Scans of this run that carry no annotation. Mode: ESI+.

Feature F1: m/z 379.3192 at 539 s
moz 123.0426 rel 100
moz 379.3203 rel 65
moz 377.2663 rel 58
moz 361.3061 rel 45
moz 137.0611 rel 16
moz 335.1912 rel 7
moz 362.3065 rel 6
moz 377.2155 rel 6
moz 328.9980 rel 6
moz 179.1127 rel 6
moz 317.1764 rel 6
moz 110.0616 rel 5
moz 177.0946 rel 5
moz 235.1643 rel 5
moz 333.2583 rel 5
moz 322.2553 rel 5
moz 195.1205 rel 5
moz 340.2725 rel 5
moz 121.8680 rel 4
moz 95.0840 rel 4
moz 147.1103 rel 4
moz 277.2162 rel 4
moz 247.0541 rel 4
moz 108.0841 rel 4
moz 175.0722 rel 4
moz 376.7441 rel 4
moz 136.9361 rel 3
moz 151.0523 rel 3
moz 173.1333 rel 3
moz 228.8705 rel 3
moz 279.1267 rel 3
moz 359.3166 rel 3
moz 273.1047 rel 3
moz 207.1326 rel 3
moz 341.2074 rel 3
moz 155.0125 rel 3

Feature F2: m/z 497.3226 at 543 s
moz 155.0106 rel 100
moz 497.3264 rel 65
moz 229.0457 rel 50
moz 173.0203 rel 42
moz 98.9841 rel 21
moz 423.2878 rel 13
moz 494.4079 rel 6
moz 495.3414 rel 6
moz 424.2773 rel 5
moz 325.3066 rel 5
moz 95.0856 rel 4
moz 479.3101 rel 4
moz 230.0496 rel 4
moz 91.0117 rel 3
moz 85.1043 rel 3
moz 111.1091 rel 3
moz 189.1755 rel 3
moz 190.1721 rel 3
moz 326.3161 rel 3
moz 367.7387 rel 3
moz 267.2658 rel 3
moz 135.0086 rel 3
moz 273.1720 rel 3
moz 494.3091 rel 3
moz 369.2090 rel 3
moz 211.0407 rel 3
moz 295.6796 rel 3
moz 167.1814 rel 3
moz 328.1953 rel 2
moz 231.0453 rel 2
moz 464.3293 rel 2
moz 156.0878 rel 2
moz 305.2162 rel 2
moz 184.0653 rel 2
moz 217.0568 rel 2
moz 441.8440 rel 2

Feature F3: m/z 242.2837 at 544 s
moz 242.2816 rel 100
moz 223.1993 rel 13
moz 138.0917 rel 12
moz 101.0269 rel 11
moz 127.1115 rel 10
moz 167.1399 rel 10
moz 208.9991 rel 9
moz 221.0752 rel 9
moz 167.0252 rel 8
moz 123.1205 rel 8
moz 231.8594 rel 8
moz 129.0689 rel 7
moz 164.1496 rel 7
moz 131.0828 rel 7
moz 190.8749 rel 6
moz 137.1342 rel 5
moz 177.1170 rel 4

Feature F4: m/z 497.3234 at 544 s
moz 155.0097 rel 100
moz 497.3258 rel 68
moz 229.0454 rel 37
moz 98.9841 rel 34
moz 173.0198 rel 31
moz 423.2834 rel 11
moz 95.0849 rel 7
moz 325.3067 rel 7
moz 97.0996 rel 6
moz 495.3395 rel 5
moz 131.0828 rel 4
moz 307.3069 rel 4
moz 424.2879 rel 4
moz 396.7788 rel 3
moz 135.1189 rel 3
moz 267.2596 rel 3
moz 495.7874 rel 3
moz 230.0539 rel 3
moz 252.2821 rel 3
moz 495.0081 rel 3
moz 111.1145 rel 3
moz 187.1560 rel 2
moz 474.6649 rel 2
moz 302.2235 rel 2
moz 425.0393 rel 2
moz 458.1665 rel 2
moz 98.1057 rel 2
moz 157.0109 rel 2
moz 174.0210 rel 2
moz 192.0988 rel 2
moz 148.1239 rel 2
moz 173.1261 rel 2
moz 396.0010 rel 2
moz 495.3883 rel 2
moz 84.0890 rel 2
moz 255.1203 rel 2

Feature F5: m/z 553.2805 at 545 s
moz 553.2795 rel 100
moz 551.2621 rel 40
moz 550.2495 rel 15
moz 535.2695 rel 9
moz 465.2239 rel 6
moz 369.3347 rel 4
moz 406.2146 rel 4
moz 525.2882 rel 4
moz 478.2383 rel 4
moz 550.4706 rel 3
moz 536.2763 rel 3
moz 423.2555 rel 3
moz 409.2019 rel 3
moz 451.2056 rel 3
moz 462.2384 rel 3
moz 166.0539 rel 3
moz 433.2335 rel 3
moz 523.2651 rel 3
moz 451.2390 rel 3
moz 409.2341 rel 3
moz 449.2318 rel 3
moz 526.2903 rel 3
moz 463.2466 rel 2
moz 434.2032 rel 2
moz 467.2485 rel 2
moz 522.2737 rel 2
moz 433.2129 rel 2
moz 452.2194 rel 2
moz 452.2495 rel 2
moz 437.2279 rel 2
moz 448.2262 rel 2
moz 381.2104 rel 2
moz 447.2086 rel 2
moz 495.2272 rel 2
moz 438.2365 rel 2
moz 538.2521 rel 2

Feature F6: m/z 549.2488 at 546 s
moz 549.2504 rel 100
moz 521.2533 rel 19
moz 421.2464 rel 9
moz 405.2118 rel 8
moz 448.2215 rel 7
moz 433.1988 rel 7
moz 437.2296 rel 7
moz 461.2042 rel 6
moz 535.2804 rel 6
moz 219.1723 rel 5
moz 420.2221 rel 5
moz 447.2125 rel 5
moz 434.2042 rel 5
moz 422.2370 rel 4
moz 465.2198 rel 4
moz 423.2560 rel 4
moz 522.2502 rel 3
moz 409.1962 rel 3
moz 391.1890 rel 3
moz 546.4010 rel 3
moz 378.1913 rel 3
moz 523.2764 rel 3
moz 475.2054 rel 3
moz 380.1980 rel 3
moz 462.2582 rel 3
moz 435.2188 rel 3
moz 203.1447 rel 3
moz 423.2053 rel 3
moz 432.1932 rel 3
moz 449.2411 rel 3
moz 506.2548 rel 3
moz 536.9920 rel 3
moz 419.2176 rel 3
moz 406.2105 rel 3
moz 407.2209 rel 3
moz 502.0849 rel 3

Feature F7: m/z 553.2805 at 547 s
moz 553.2808 rel 100
moz 550.2523 rel 24
moz 551.2623 rel 21
moz 535.2658 rel 5
moz 369.3379 rel 5
moz 522.2625 rel 4
moz 437.2363 rel 4
moz 536.9972 rel 4
moz 465.2309 rel 3
moz 370.3378 rel 2
moz 478.2575 rel 2
moz 462.2350 rel 2
moz 423.2147 rel 2
moz 408.2230 rel 2
moz 494.2591 rel 2
moz 536.2720 rel 2
moz 436.1849 rel 2
moz 434.1952 rel 2
moz 523.2719 rel 2
moz 393.2040 rel 2
moz 448.2246 rel 2
moz 463.2232 rel 2
moz 463.2512 rel 2
moz 420.2202 rel 2
moz 497.2826 rel 2
moz 184.0748 rel 2
moz 173.0198 rel 2
moz 197.1108 rel 2
moz 449.2230 rel 2
moz 525.2781 rel 2
moz 528.0311 rel 2
moz 409.2398 rel 2
moz 407.1853 rel 1
moz 527.9863 rel 1
moz 451.2127 rel 1
moz 452.2633 rel 1

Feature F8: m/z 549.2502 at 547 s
moz 549.2508 rel 100
moz 433.2005 rel 17
moz 521.2492 rel 12
moz 522.2537 rel 10
moz 421.2373 rel 7
moz 461.1956 rel 6
moz 437.2297 rel 6
moz 462.2516 rel 5
moz 465.2209 rel 5
moz 434.2011 rel 5
moz 535.2721 rel 5
moz 436.1892 rel 5
moz 419.2242 rel 5
moz 523.2744 rel 5
moz 476.2063 rel 4
moz 527.9937 rel 4
moz 447.2208 rel 4
moz 391.1920 rel 4
moz 448.2082 rel 4
moz 534.2763 rel 4
moz 537.9924 rel 4
moz 423.2443 rel 4
moz 488.8730 rel 4
moz 219.1729 rel 4
moz 539.5001 rel 4
moz 435.2110 rel 4
moz 449.2145 rel 4
moz 407.2209 rel 4
moz 405.2084 rel 4
moz 493.2497 rel 4
moz 478.2384 rel 3
moz 449.2697 rel 3
moz 309.1673 rel 3
moz 409.2380 rel 3
moz 392.1991 rel 3
moz 547.3599 rel 3

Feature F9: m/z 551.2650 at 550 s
moz 551.2635 rel 100
moz 523.2722 rel 16
moz 549.2522 rel 15
moz 435.2177 rel 10
moz 423.2460 rel 8
moz 495.2762 rel 8
moz 548.4795 rel 6
moz 270.2804 rel 5
moz 463.2119 rel 5
moz 524.2742 rel 5
moz 449.2320 rel 5
moz 407.2260 rel 4
moz 393.1978 rel 4
moz 219.1732 rel 4
moz 131.0688 rel 4
moz 394.2121 rel 4
moz 422.2408 rel 4
moz 450.2334 rel 4
moz 184.0724 rel 3
moz 521.2540 rel 3
moz 392.1960 rel 3
moz 104.1055 rel 3
moz 421.2012 rel 3
moz 531.3021 rel 3
moz 369.3343 rel 3
moz 433.2023 rel 3
moz 421.2368 rel 3
moz 522.2298 rel 3
moz 436.2094 rel 2
moz 494.2380 rel 2
moz 451.2488 rel 2
moz 391.1548 rel 2
moz 406.1765 rel 2
moz 548.3857 rel 2
moz 166.9431 rel 2
moz 508.2408 rel 2

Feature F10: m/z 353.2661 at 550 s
moz 353.2630 rel 100
moz 289.6920 rel 12
moz 208.0913 rel 10
moz 331.3112 rel 10
moz 331.1644 rel 10
moz 167.0307 rel 8
moz 175.0213 rel 8
moz 112.0267 rel 8
moz 319.2657 rel 8
moz 181.1901 rel 7
moz 322.2465 rel 7
moz 163.1430 rel 7
moz 184.0692 rel 7
moz 278.1775 rel 7
moz 350.7513 rel 7
moz 97.0991 rel 7
moz 231.1456 rel 6
moz 276.1809 rel 6
moz 319.1236 rel 6
moz 329.1475 rel 6
moz 333.1636 rel 6
moz 338.2864 rel 6
moz 178.1237 rel 6
moz 183.0312 rel 6
moz 302.1826 rel 6
moz 351.1122 rel 6
moz 162.9981 rel 5
moz 263.2368 rel 5
moz 169.0178 rel 5
moz 351.3212 rel 5
moz 231.0638 rel 5
moz 284.8672 rel 5
moz 311.1428 rel 5
moz 321.3311 rel 5
moz 196.0996 rel 5
moz 265.2477 rel 5

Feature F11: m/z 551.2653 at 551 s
moz 551.2654 rel 100
moz 523.2715 rel 12
moz 184.0749 rel 11
moz 524.2698 rel 8
moz 435.2200 rel 8
moz 495.2722 rel 6
moz 436.2203 rel 5
moz 422.2460 rel 5
moz 463.2141 rel 5
moz 423.2560 rel 5
moz 549.2474 rel 5
moz 421.1982 rel 4
moz 451.2513 rel 4
moz 393.2076 rel 4
moz 407.2223 rel 4
moz 450.2405 rel 4
moz 548.4643 rel 4
moz 421.2351 rel 3
moz 449.2303 rel 3
moz 464.2104 rel 3
moz 219.1753 rel 2
moz 424.2565 rel 2
moz 496.2713 rel 2
moz 549.4721 rel 2
moz 369.3348 rel 2
moz 422.2054 rel 2
moz 449.1949 rel 2
moz 523.2178 rel 1
moz 270.2824 rel 1
moz 531.2956 rel 1
moz 106.0508 rel 1
moz 525.2657 rel 1
moz 508.2468 rel 1
moz 124.9991 rel 1
moz 432.2295 rel 1
moz 462.2076 rel 1

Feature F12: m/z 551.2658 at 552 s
moz 551.2654 rel 100
moz 523.2696 rel 14
moz 435.2196 rel 7
moz 184.0771 rel 7
moz 524.2723 rel 6
moz 463.2157 rel 5
moz 495.2756 rel 4
moz 423.2581 rel 4
moz 422.2374 rel 3
moz 549.2489 rel 3
moz 548.4749 rel 3
moz 449.2323 rel 3
moz 549.4671 rel 3
moz 131.0712 rel 3
moz 421.2007 rel 3
moz 436.2222 rel 3
moz 393.2052 rel 2
moz 407.2272 rel 2
moz 451.2543 rel 2
moz 450.2412 rel 2
moz 536.9930 rel 2
moz 219.1760 rel 2
moz 522.2627 rel 2
moz 531.3004 rel 2
moz 464.2148 rel 2
moz 477.2245 rel 2
moz 505.2589 rel 1
moz 424.2569 rel 1
moz 408.2383 rel 1
moz 419.1909 rel 1
moz 449.2029 rel 1
moz 495.2116 rel 1
moz 533.2947 rel 1
moz 435.1821 rel 1
moz 494.2258 rel 1
moz 496.2793 rel 1

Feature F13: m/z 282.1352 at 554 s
moz 252.1272 rel 100
moz 222.1179 rel 27
moz 231.1222 rel 24
moz 253.1300 rel 15
moz 241.1231 rel 13
moz 243.1195 rel 12
moz 234.1106 rel 11
moz 207.0888 rel 9
moz 214.0934 rel 9
moz 242.2913 rel 9
moz 229.1217 rel 9
moz 259.0780 rel 6
moz 110.0769 rel 6
moz 111.1223 rel 6
moz 134.0112 rel 6
moz 209.1067 rel 6
moz 241.0677 rel 6
moz 232.1112 rel 5
moz 181.0732 rel 5
moz 200.0844 rel 5
moz 221.1163 rel 5
moz 175.2120 rel 5
moz 178.0630 rel 5
moz 219.2087 rel 5
moz 258.1044 rel 5
moz 206.0844 rel 5
moz 264.1136 rel 5
moz 278.1722 rel 5
moz 238.8778 rel 4
moz 242.1289 rel 4
moz 236.0631 rel 4

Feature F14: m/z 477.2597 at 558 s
moz 477.2600 rel 100
moz 177.0525 rel 10
moz 350.7579 rel 4
moz 178.0675 rel 3
moz 350.2627 rel 3
moz 258.0387 rel 3
moz 363.1745 rel 3
moz 208.1202 rel 3
moz 142.0955 rel 2
moz 122.0990 rel 2
moz 257.0742 rel 2
moz 419.2222 rel 2
moz 137.0526 rel 2
moz 137.1260 rel 2
moz 313.2721 rel 2
moz 475.4196 rel 2
moz 299.2029 rel 2
moz 475.3816 rel 2
moz 251.0405 rel 2
moz 433.2604 rel 2
moz 433.7067 rel 2
moz 437.1964 rel 2
moz 95.0873 rel 2
moz 257.2362 rel 2
moz 387.2031 rel 2
moz 475.3264 rel 2
moz 203.1320 rel 2
moz 416.1746 rel 2
moz 149.0458 rel 2
moz 325.2509 rel 2
moz 432.2095 rel 2
moz 189.1393 rel 1
moz 190.1311 rel 1
moz 265.1951 rel 1
moz 307.1003 rel 1
moz 109.9219 rel 1

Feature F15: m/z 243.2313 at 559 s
moz 243.2288 rel 100
moz 85.0998 rel 21
moz 207.1126 rel 8
moz 117.0874 rel 7
moz 222.8952 rel 7
moz 139.1062 rel 6
moz 188.0651 rel 6
moz 75.0450 rel 6
moz 125.0985 rel 6
moz 135.1040 rel 5
moz 183.1231 rel 5
moz 121.1021 rel 4
moz 155.9744 rel 3

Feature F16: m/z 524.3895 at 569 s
moz 142.0259 rel 100
moz 383.3662 rel 43
moz 384.3728 rel 12
moz 521.3904 rel 7
moz 522.3837 rel 7
moz 161.1317 rel 6
moz 505.3715 rel 5
moz 147.1203 rel 5
moz 175.1477 rel 4
moz 243.2077 rel 4
moz 215.1799 rel 3
moz 273.2552 rel 3
moz 522.3229 rel 3
moz 135.1046 rel 3
moz 97.0992 rel 3
moz 317.1974 rel 3
moz 217.2048 rel 3
moz 107.0655 rel 3
moz 376.2671 rel 3
moz 513.3539 rel 2
moz 239.1026 rel 2
moz 189.1574 rel 2
moz 285.2595 rel 2
moz 308.9528 rel 2
moz 384.1917 rel 2
moz 139.1076 rel 2
moz 163.1486 rel 2
moz 189.0835 rel 2
moz 201.1731 rel 2
moz 445.3809 rel 2
moz 339.2224 rel 2
moz 353.2544 rel 2
moz 376.3337 rel 2
moz 480.3537 rel 2
moz 120.0910 rel 2
moz 124.9885 rel 2

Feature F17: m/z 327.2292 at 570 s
moz 325.2695 rel 100
moz 263.2351 rel 27
moz 163.0689 rel 23
moz 264.2337 rel 23
moz 325.2156 rel 23
moz 109.1073 rel 22
moz 243.8797 rel 20
moz 208.0754 rel 17
moz 229.1634 rel 17
moz 133.1026 rel 16
moz 245.2163 rel 16
moz 291.1899 rel 16
moz 317.1985 rel 16
moz 157.0144 rel 15
moz 312.2485 rel 15
moz 97.0989 rel 15
moz 213.1878 rel 15
moz 123.1162 rel 14
moz 283.2942 rel 14
moz 111.1132 rel 13
moz 166.1655 rel 13
moz 309.2209 rel 13
moz 187.1334 rel 13
moz 261.2360 rel 13
moz 183.1182 rel 12
moz 205.1540 rel 11
moz 307.2312 rel 11
moz 145.0519 rel 10
moz 181.1940 rel 10
moz 181.0982 rel 9
moz 209.0294 rel 9
moz 273.1057 rel 9
moz 323.2340 rel 9
moz 312.8232 rel 8
moz 285.2756 rel 8
moz 290.2964 rel 7

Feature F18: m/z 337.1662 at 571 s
moz 337.1665 rel 100
moz 189.0046 rel 28
moz 335.1536 rel 12
moz 207.1361 rel 11
moz 174.9883 rel 9
moz 186.9873 rel 9
moz 154.9982 rel 9
moz 203.0215 rel 9
moz 176.9870 rel 8
moz 229.0388 rel 8
moz 335.2625 rel 8
moz 183.0297 rel 8
moz 225.0414 rel 8
moz 292.2586 rel 7
moz 140.9839 rel 6
moz 167.0016 rel 6
moz 239.0534 rel 6
moz 149.0140 rel 6
moz 165.0197 rel 6
moz 197.0475 rel 5
moz 153.9921 rel 5
moz 197.0652 rel 5
moz 178.9875 rel 5
moz 110.9720 rel 5
moz 185.0209 rel 5
moz 225.0078 rel 4
moz 142.9959 rel 4
moz 198.9979 rel 4
moz 93.0695 rel 4
moz 201.0259 rel 4
moz 247.1019 rel 4
moz 304.6803 rel 4
moz 241.0427 rel 4
moz 169.0170 rel 4
moz 217.0327 rel 4
moz 200.9980 rel 3

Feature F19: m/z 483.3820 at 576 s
moz 483.3786 rel 100
moz 481.3633 rel 30
moz 453.3698 rel 9
moz 481.2973 rel 3
moz 454.3441 rel 2
moz 363.3528 rel 2
moz 481.2123 rel 2
moz 451.3451 rel 2
moz 440.0923 rel 2
moz 301.6711 rel 2
moz 422.0706 rel 1
moz 171.0062 rel 1
moz 184.0582 rel 1
moz 185.1143 rel 1
moz 339.6576 rel 1
moz 467.3650 rel 1
moz 104.0413 rel 1
moz 201.1632 rel 1
moz 313.2717 rel 1
moz 316.2160 rel 1
moz 318.9854 rel 1
moz 411.0212 rel 1
moz 438.2680 rel 1
moz 480.9228 rel 1
moz 114.0644 rel 1
moz 117.0584 rel 1
moz 251.1750 rel 1
moz 447.2741 rel 1
moz 454.3110 rel 1
moz 369.2504 rel 1
moz 401.0987 rel 1
moz 461.7540 rel 1
moz 464.3403 rel 1
moz 469.3293 rel 1
moz 183.0879 rel 1
moz 227.1047 rel 1

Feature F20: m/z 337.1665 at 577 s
moz 337.1660 rel 100
moz 189.0034 rel 21
moz 185.0086 rel 12
moz 195.0659 rel 10
moz 225.0410 rel 9
moz 335.1475 rel 8
moz 130.9995 rel 8
moz 176.9844 rel 7
moz 203.0176 rel 7
moz 265.2512 rel 7
moz 174.9916 rel 7
moz 179.0190 rel 7
moz 215.0181 rel 7
moz 168.9990 rel 6
moz 163.1467 rel 6
moz 167.0000 rel 6
moz 171.0133 rel 6
moz 157.0152 rel 6
moz 199.0007 rel 5
moz 239.0498 rel 5
moz 201.0847 rel 5
moz 319.2504 rel 5
moz 209.0078 rel 5
moz 137.1378 rel 5
moz 149.0172 rel 5
moz 183.0301 rel 5
moz 251.0595 rel 5
moz 150.9899 rel 5
moz 319.1859 rel 5
moz 197.0573 rel 5
moz 201.0051 rel 5
moz 241.0600 rel 5
moz 325.1780 rel 5
moz 185.0384 rel 5
moz 117.0680 rel 4
moz 225.0760 rel 4

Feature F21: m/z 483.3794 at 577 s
moz 483.3805 rel 100
moz 481.3660 rel 33
moz 454.3647 rel 7
moz 453.3637 rel 6
moz 481.2911 rel 4
moz 383.3375 rel 3
moz 206.1151 rel 3
moz 183.0418 rel 2
moz 187.0312 rel 2
moz 480.3658 rel 2
moz 480.3091 rel 2
moz 373.1684 rel 2
moz 428.8091 rel 2
moz 355.3596 rel 2
moz 350.2452 rel 2
moz 376.2197 rel 2
moz 481.1761 rel 2
moz 207.1275 rel 1
moz 233.1175 rel 1
moz 423.3592 rel 1
moz 144.0932 rel 1
moz 218.9934 rel 1
moz 401.0397 rel 1
moz 165.0542 rel 1
moz 466.3714 rel 1
moz 155.0056 rel 1
moz 225.1421 rel 1
moz 441.8151 rel 1
moz 149.1098 rel 1
moz 159.1117 rel 1
moz 183.0739 rel 1
moz 228.9778 rel 1
moz 474.7962 rel 1
moz 127.0803 rel 1
moz 175.1437 rel 1
moz 204.1038 rel 1

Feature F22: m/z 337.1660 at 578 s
moz 337.1664 rel 100
moz 292.2651 rel 38
moz 189.0048 rel 35
moz 157.0119 rel 33
moz 199.0281 rel 22
moz 239.0627 rel 22
moz 177.0200 rel 21
moz 189.0293 rel 18
moz 170.9981 rel 16
moz 174.9905 rel 15
moz 190.9985 rel 15
moz 292.2379 rel 15
moz 319.2024 rel 15
moz 167.0600 rel 15
moz 207.0663 rel 14
moz 217.0370 rel 14
moz 325.2057 rel 14
moz 198.9971 rel 14
moz 83.0834 rel 13
moz 139.9870 rel 13
moz 182.9947 rel 13
moz 223.0264 rel 13
moz 293.2860 rel 13
moz 227.0316 rel 13
moz 333.2657 rel 13
moz 151.1279 rel 12
moz 167.0011 rel 12
moz 175.1353 rel 12
moz 184.8476 rel 12
moz 174.9698 rel 11
moz 184.0318 rel 11
moz 205.0820 rel 11
moz 130.9838 rel 11
moz 176.9875 rel 11
moz 209.0533 rel 11
moz 224.9846 rel 11

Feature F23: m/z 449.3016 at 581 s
moz 183.0402 rel 100
moz 155.0090 rel 58
moz 449.3023 rel 33
moz 201.0501 rel 20
moz 447.2878 rel 9
moz 83.0867 rel 8
moz 127.0124 rel 7
moz 109.0968 rel 6
moz 183.0067 rel 6
moz 447.2509 rel 6
moz 81.0731 rel 5
moz 156.0141 rel 5
moz 98.9807 rel 5
moz 184.0494 rel 4
moz 428.2305 rel 4
moz 305.2816 rel 4
moz 428.7398 rel 4
moz 97.1015 rel 4
moz 199.0290 rel 4
moz 266.1151 rel 4
moz 369.1207 rel 4
moz 249.2588 rel 4
moz 173.0184 rel 4
moz 265.2519 rel 3
moz 125.1292 rel 3
moz 127.1090 rel 3
moz 346.2108 rel 3
moz 136.0761 rel 3
moz 147.0429 rel 3
moz 197.1528 rel 3
moz 319.1210 rel 3
moz 428.3531 rel 3
moz 124.1233 rel 3
moz 138.1342 rel 3
moz 216.1359 rel 3
moz 429.3498 rel 3

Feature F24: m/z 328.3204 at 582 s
moz 328.3179 rel 100
moz 225.1553 rel 5
moz 311.2605 rel 5
moz 234.1617 rel 5
moz 315.2037 rel 4
moz 326.2740 rel 4
moz 310.3071 rel 4
moz 311.2966 rel 4
moz 177.9844 rel 4
moz 293.1868 rel 3
moz 176.1583 rel 3
moz 149.1336 rel 3
moz 185.1033 rel 3
moz 326.2072 rel 3
moz 119.0729 rel 3
moz 135.1279 rel 3
moz 207.0792 rel 3
moz 81.0711 rel 3
moz 123.1186 rel 3
moz 205.1289 rel 3
moz 111.1151 rel 2
moz 189.0391 rel 2
moz 109.1034 rel 2
moz 197.1242 rel 2
moz 286.3297 rel 2
moz 145.0815 rel 2
moz 223.1525 rel 2
moz 254.2403 rel 2
moz 306.2178 rel 2
moz 235.1655 rel 2
moz 241.0759 rel 2
moz 325.1702 rel 2
moz 85.0990 rel 2
moz 262.8912 rel 2
moz 283.0701 rel 2
moz 113.1319 rel 2

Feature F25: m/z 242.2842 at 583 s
moz 242.2854 rel 100
moz 85.1027 rel 8
moz 137.1305 rel 6
moz 169.0040 rel 4
moz 99.1173 rel 4
moz 190.0018 rel 3
moz 219.9396 rel 3

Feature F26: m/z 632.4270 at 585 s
moz 216.0625 rel 100
moz 538.5185 rel 12
moz 632.4274 rel 9
moz 198.0512 rel 8
moz 137.0607 rel 5
moz 217.0667 rel 5
moz 216.0095 rel 4
moz 417.3642 rel 3
moz 538.4573 rel 3
moz 539.4720 rel 3
moz 599.5309 rel 2
moz 81.0675 rel 2

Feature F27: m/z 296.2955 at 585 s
moz 296.2932 rel 100
moz 281.2014 rel 17
moz 184.1696 rel 15
moz 232.9312 rel 15
moz 145.1277 rel 14
moz 257.9174 rel 13
moz 219.0309 rel 12
moz 180.8772 rel 11
moz 212.2066 rel 11
moz 97.1024 rel 11
moz 270.9733 rel 11
moz 284.0601 rel 10
moz 249.0718 rel 10
moz 252.8559 rel 10
moz 254.2461 rel 10
moz 256.9160 rel 9
moz 222.0398 rel 8
moz 231.0186 rel 8
moz 125.0935 rel 8
moz 102.0010 rel 8
moz 158.0772 rel 8
moz 231.8735 rel 8
moz 194.8642 rel 7
moz 250.1611 rel 7
moz 224.8879 rel 7
moz 245.0668 rel 7
moz 123.0411 rel 5

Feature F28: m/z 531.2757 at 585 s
moz 119.0850 rel 100
moz 531.2775 rel 23
moz 133.0612 rel 16
moz 142.0266 rel 10
moz 263.1197 rel 10
moz 307.1110 rel 9
moz 120.0880 rel 8
moz 528.3896 rel 8
moz 243.1038 rel 6
moz 397.1984 rel 5
moz 487.2529 rel 5
moz 333.2760 rel 4
moz 219.0057 rel 4
moz 512.0087 rel 4
moz 280.1701 rel 4
moz 528.3088 rel 4
moz 83.8806 rel 4
moz 93.0721 rel 4
moz 461.2778 rel 4
moz 261.1359 rel 3
moz 147.0816 rel 3
moz 442.3629 rel 3
moz 529.4143 rel 3
moz 101.0945 rel 3
moz 204.0392 rel 3
moz 508.7209 rel 3
moz 134.0653 rel 3
moz 370.1445 rel 3
moz 197.0740 rel 3
moz 279.0976 rel 3
moz 231.0927 rel 3
moz 142.0465 rel 3
moz 145.0706 rel 3
moz 254.1127 rel 3
moz 281.2266 rel 3
moz 117.0914 rel 3

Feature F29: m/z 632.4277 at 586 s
moz 216.0624 rel 100
moz 217.0673 rel 11
moz 538.5154 rel 11
moz 137.0580 rel 5
moz 198.0514 rel 5
moz 216.0330 rel 4
moz 101.0692 rel 3
moz 308.2971 rel 2

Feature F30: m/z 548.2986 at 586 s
moz 119.0843 rel 100
moz 531.2771 rel 52
moz 532.2778 rel 27
moz 133.0647 rel 20
moz 263.1294 rel 14
moz 85.0314 rel 12
moz 527.9975 rel 12
moz 120.0837 rel 10
moz 546.3579 rel 10
moz 397.2035 rel 8
moz 374.7285 rel 7
moz 101.0725 rel 7
moz 217.1231 rel 7
moz 411.1844 rel 7
moz 548.2927 rel 7
moz 121.1039 rel 6
moz 533.2817 rel 6
moz 164.0060 rel 6
moz 293.1453 rel 6
moz 207.1037 rel 6
moz 377.0060 rel 6
moz 428.3505 rel 6
moz 502.2359 rel 6
moz 277.1108 rel 6
moz 313.2807 rel 6
moz 530.3006 rel 6
moz 84.0814 rel 5
moz 136.9325 rel 5
moz 349.1664 rel 5
moz 383.2375 rel 5
moz 478.9562 rel 5
moz 540.4876 rel 5
moz 182.1216 rel 5
moz 307.0566 rel 5
moz 328.1998 rel 5
moz 352.0547 rel 5

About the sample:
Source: Mus musculus
Acquired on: Bruker impact HD (Q-TOF)
Sample: material: feces; time: embryonic day 17.5
Data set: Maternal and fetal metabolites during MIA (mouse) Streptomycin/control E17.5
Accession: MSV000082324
